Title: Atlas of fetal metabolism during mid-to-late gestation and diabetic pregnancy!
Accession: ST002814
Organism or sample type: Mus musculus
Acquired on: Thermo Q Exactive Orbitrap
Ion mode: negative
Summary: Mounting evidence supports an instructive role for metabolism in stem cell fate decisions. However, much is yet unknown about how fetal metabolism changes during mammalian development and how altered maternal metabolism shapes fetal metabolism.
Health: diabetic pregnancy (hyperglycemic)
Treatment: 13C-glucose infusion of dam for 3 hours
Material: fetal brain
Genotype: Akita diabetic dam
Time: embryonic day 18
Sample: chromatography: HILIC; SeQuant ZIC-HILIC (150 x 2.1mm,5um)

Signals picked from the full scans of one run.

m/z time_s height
391.032 466 4.9e4
150.058 469 2.3e5
263.009 469 2.1e5
401.056 469 1.8e5
468.111 469 1.6e5
613.159 469 1.5e5
130.999 469 1.1e5
481.099 469 1.1e5
328.058 469 9.4e4
278.033 469 8.9e4
84.044 469 6.3e4
465.101 469 6.1e4
225.099 469 5.8e4
413.156 469 5.7e4
413.081 469 4.3e4
144.065 469 3.7e4
163.024 469 3.6e4
281.044 472 2.2e5
353.072 472 2.2e5
306.216 472 2.2e5
168.023 472 1.8e5
324.084 472 1.8e5
272.088 472 1.6e5
328.127 472 1.5e5
214.130 472 1.4e5
305.939 472 1.4e5
165.058 472 1.4e5
79.956 472 1.4e5
183.028 472 1.2e5
614.157 472 1.1e5
99.044 472 9.8e4
358.090 472 8.4e4
306.138 472 7.8e4
170.996 472 7.6e4
153.531 472 7.6e4
406.075 472 5.9e4
76.519 472 5.9e4
306.148 472 5.0e4
340.078 475 1.5e5
522.128 475 1.4e5
313.128 475 1.2e5
320.061 475 1.2e5
429.103 475 1.1e5
105.065 475 8.1e4
96.957 475 7.5e4
204.050 475 7.0e4
285.931 475 6.4e4
236.030 475 5.7e4
290.062 475 5.6e4
501.115 475 5.4e4
295.093 475 4.9e4
129.539 475 4.7e4
102.043 475 4.3e4
160.989 475 4.2e4
102.066 475 3.4e4
95.960 478 2.2e5
147.042 478 2.1e5
145.999 478 1.9e5
96.993 478 1.8e5
361.101 478 1.6e5
148.099 478 1.2e5
475.145 478 1.2e5
147.095 478 1.2e5
244.099 478 1.2e5
148.045 478 1.1e5
146.033 478 1.1e5
214.080 478 9.2e4
544.166 478 8.5e4
271.060 478 8.3e4
242.079 478 7.6e4
243.960 478 7.6e4
149.048 478 7.1e4
140.010 478 5.8e4
472.135 478 5.0e4
138.979 478 3.8e4
72.008 478 3.4e4
112.984 478 3.0e4
134.035 481 2.2e5
228.063 481 2.1e5
174.103 481 2.0e5
98.972 481 1.3e5
293.098 481 1.1e5
226.048 481 1.0e5
245.056 481 9.4e4
548.189 481 8.6e4
659.230 481 8.4e4
476.163 481 6.9e4
170.033 481 6.9e4
454.126 481 6.8e4
423.029 481 6.1e4
180.951 481 5.4e4
287.100 481 4.7e4
260.088 481 4.4e4
266.041 481 3.2e4
96.994 484 1.8e5
112.039 484 1.6e5
154.026 484 1.5e5
146.037 484 1.5e5
244.048 484 1.3e5
146.068 484 1.0e5
294.051 484 9.5e4
244.020 484 8.3e4
468.128 484 7.6e4
250.093 484 7.5e4
162.957 484 7.4e4
96.959 484 7.3e4
178.053 484 6.7e4
660.233 484 6.6e4
637.191 484 6.5e4
478.170 484 5.9e4
382.100 484 5.5e4
169.030 484 5.4e4
299.102 484 5.0e4
349.119 484 4.7e4
315.080 484 4.6e4
244.110 484 4.1e4
166.028 487 2.2e5
174.055 487 2.1e5
343.090 487 1.3e5
357.154 487 1.2e5
96.978 487 1.1e5
283.097 487 6.6e4
244.014 487 5.6e4
687.225 487 4.2e4
94.990 487 3.1e4
316.083 487 3.0e4
157.060 487 2.8e4
334.125 490 2.0e5
299.055 490 8.6e4
267.072 490 7.9e4
482.120 490 7.8e4
572.160 490 5.4e4
132.033 490 4.7e4
185.027 490 4.6e4
308.062 490 4.3e4
174.075 493 1.9e5
315.095 493 1.9e5
174.058 493 1.8e5
272.053 493 1.6e5
532.153 493 1.4e5
196.021 493 1.2e5
397.129 493 8.5e4
182.954 493 8.3e4
132.023 493 7.5e4
371.070 493 7.0e4
131.988 493 5.0e4
142.050 493 4.3e4
343.075 493 3.8e4
529.119 496 8.1e4
329.060 496 7.1e4
133.026 496 3.2e4
269.089 496 2.9e4
105.054 496 2.5e4
102.063 496 2.1e4
132.013 499 7.4e4
154.011 499 7.2e4
662.147 499 7.2e4
670.164 499 6.8e4
620.136 499 6.6e4
132.047 499 6.4e4
132.024 499 6.2e4
162.039 499 5.7e4
319.062 499 4.6e4
243.098 499 4.4e4
386.062 499 4.3e4
634.152 499 3.3e4
304.061 499 2.5e4
354.072 502 1.6e5
659.112 502 1.2e5
341.108 502 1.0e5
318.059 502 9.7e4
307.053 502 9.2e4
549.099 502 8.3e4
308.098 502 7.3e4
558.063 502 6.6e4
132.011 502 5.6e4
472.061 502 3.5e4
268.085 502 3.3e4
206.012 502 3.2e4
130.997 502 2.8e4
474.147 502 2.6e4
176.019 502 2.2e4
192.987 505 1.2e5
248.983 505 1.1e5
478.089 505 1.0e5
171.064 505 9.4e4
170.981 505 8.8e4
170.997 505 8.4e4
274.104 505 7.7e4
171.029 505 7.3e4
171.013 505 7.1e4
402.986 505 6.7e4
194.012 505 5.9e4
296.020 505 4.6e4
191.010 505 3.9e4
452.117 505 3.8e4
190.950 505 3.5e4
191.011 505 3.3e4
195.997 505 3.0e4
445.051 505 2.8e4
134.960 505 2.7e4
209.062 505 2.0e4
241.217 505 1.7e4
429.057 508 2.0e5
119.024 508 1.3e5
495.041 508 1.1e5
224.023 508 7.1e4
427.053 508 6.1e4
409.042 508 5.9e4
260.023 508 4.1e4
390.981 508 3.6e4
337.041 508 3.5e4
498.075 508 2.5e4
355.051 508 2.5e4
247.048 508 2.1e4
598.035 511 1.1e5
182.955 511 7.7e4
150.993 511 4.3e4
172.957 511 4.0e4
393.094 511 3.9e4
789.138 511 3.9e4
190.947 511 3.6e4
166.013 511 3.5e4
385.051 511 3.3e4
698.134 511 3.1e4
182.974 511 3.1e4
182.012 511 2.5e4
399.041 511 2.0e4
152.994 511 1.9e4
249.149 511 1.7e4
612.092 515 1.3e5
316.034 515 1.2e5
853.050 515 1.1e5
628.055 515 1.1e5
362.031 515 1.1e5
229.082 515 1.0e5
232.010 515 9.2e4
319.043 515 8.3e4
817.109 515 7.9e4
426.052 515 7.8e4
515.054 515 7.6e4
341.003 515 6.9e4
533.064 515 6.1e4
120.979 515 6.1e4
313.003 515 5.7e4
344.038 515 4.8e4
117.004 515 4.6e4
659.039 515 3.8e4
158.924 515 3.6e4
144.005 515 3.4e4
94.992 515 3.1e4
111.019 515 3.0e4
294.993 515 2.7e4
733.104 515 2.5e4
517.111 515 2.4e4
382.995 515 2.1e4
93.033 515 2.0e4
230.985 515 1.7e4
258.038 518 1.8e5
298.023 518 1.7e5
448.003 518 1.6e5
171.040 518 1.5e5
290.967 518 9.4e4
503.998 518 8.1e4
377.012 518 6.9e4
447.990 518 6.8e4
116.984 518 6.1e4
212.506 518 5.9e4
400.055 518 4.9e4
117.022 518 4.4e4
117.013 518 3.9e4
74.031 518 3.8e4
778.082 518 3.6e4
191.996 518 3.3e4
616.148 518 3.3e4
274.041 518 2.7e4
106.506 518 2.4e4
454.571 518 2.3e4
131.025 518 2.2e4
94.955 518 2.2e4
128.979 518 2.0e4
236.173 518 1.5e4
73.028 521 1.6e5
115.049 521 1.6e5
193.027 521 1.3e5
243.027 521 1.2e5
202.071 521 6.9e4
147.077 521 6.0e4
364.027 521 5.6e4
146.983 521 5.3e4
147.023 521 5.1e4
426.256 521 5.0e4
317.027 521 4.5e4
339.056 521 3.8e4
184.895 521 2.6e4
100.011 521 2.4e4
251.003 521 2.3e4
190.992 521 2.2e4
129.034 521 2.1e4
246.961 521 2.0e4
259.012 521 1.8e4
100.039 521 1.4e4
140.004 524 1.8e5
567.040 524 1.5e5
351.047 524 1.4e5
708.059 524 1.3e5
398.129 524 1.1e5
312.025 524 8.1e4
492.066 524 7.6e4
147.075 524 7.0e4
323.077 524 6.5e4
147.010 524 4.7e4
117.005 524 4.6e4
464.046 524 4.5e4
184.989 524 3.4e4
310.009 524 2.9e4
464.095 524 2.5e4
171.102 524 2.5e4
140.031 527 2.3e5
849.078 527 7.0e4
467.090 527 5.3e4
195.968 527 5.2e4
330.070 527 3.4e4
135.044 527 2.8e4
350.049 527 2.0e4
161.992 530 1.8e5
986.125 530 1.3e5
182.937 530 1.1e5
182.987 530 8.7e4
867.086 530 6.9e4
223.993 530 5.7e4
180.003 530 5.4e4
280.980 530 4.7e4
303.000 530 4.7e4
269.090 530 4.0e4
464.005 530 3.7e4
184.933 530 3.6e4
238.108 530 2.4e4
605.115 530 2.2e4
94.969 530 2.2e4
492.117 530 2.1e4
340.997 533 1.4e5
139.988 533 1.4e5
141.008 533 1.4e5
102.026 533 1.3e5
140.003 533 1.2e5
140.015 533 1.1e5
351.099 533 1.0e5
585.052 533 1.0e5
140.018 533 9.9e4
140.001 533 8.9e4
148.023 533 8.7e4
726.070 533 8.4e4
140.021 533 7.7e4
295.081 533 6.8e4
179.991 533 5.5e4
172.024 533 5.5e4
161.008 533 4.3e4
488.057 533 4.2e4
370.030 533 3.2e4
166.021 533 2.3e4
95.960 533 2.2e4
167.996 536 1.9e5
303.094 536 1.7e5
260.088 536 1.6e5
362.078 536 1.6e5
201.051 536 1.6e5
240.018 536 1.5e5
398.051 536 1.3e5
503.161 536 1.1e5
276.083 536 1.1e5
182.991 536 1.0e5
295.966 536 9.8e4
447.094 536 8.7e4
483.076 536 7.6e4
103.030 536 5.6e4
210.007 536 5.1e4
160.024 536 5.0e4
644.179 536 4.9e4
207.043 536 4.6e4
238.127 536 2.9e4
297.955 539 1.9e5
139.991 539 1.8e5
400.989 539 1.7e5
342.056 539 1.6e5
286.060 539 1.5e5
379.068 539 1.1e5
547.167 539 1.0e5
232.021 539 9.8e4
448.112 539 9.2e4
231.027 539 8.2e4
292.080 539 6.6e4
281.936 539 5.4e4
381.083 539 5.3e4
302.064 539 4.9e4
215.032 539 4.9e4
139.998 539 4.9e4
113.023 539 3.3e4
179.026 543 2.2e5
394.066 543 2.2e5
